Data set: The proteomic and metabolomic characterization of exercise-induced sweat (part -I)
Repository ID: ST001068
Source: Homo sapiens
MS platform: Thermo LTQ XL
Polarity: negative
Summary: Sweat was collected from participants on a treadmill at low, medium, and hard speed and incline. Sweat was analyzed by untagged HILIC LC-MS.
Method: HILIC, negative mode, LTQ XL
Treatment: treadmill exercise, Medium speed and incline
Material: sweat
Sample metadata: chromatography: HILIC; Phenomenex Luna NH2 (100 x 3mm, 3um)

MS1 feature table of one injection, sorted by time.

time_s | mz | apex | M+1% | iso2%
533 | 100.962 | 1.5e4 | - | -
539 | 137.010 | 1.6e4 | - | -
569 | 166.015 | 1.4e4 | - | -
580 | 118.051 | 1.5e4 | - | -
607 | 128.053 | 1.5e4 | - | -
634 | 128.053 | 1.6e4 | - | -
661 | 110.037 | 1.5e4 | - | -
663 | 178.950 | 1.6e4 | - | -
676 | 128.053 | 1.5e4 | - | -
680 | 108.021 | 1.5e4 | - | -
685 | 110.037 | 1.6e4 | - | -
688 | 164.048 | 1.4e4 | - | -
701 | 128.054 | 1.4e4 | - | -
713 | 114.020 | 1.6e4 | - | -
721 | 107.045 | 1.6e4 | - | -
735 | 107.045 | 1.5e4 | - | -
737 | 107.025 | 1.4e4 | - | -
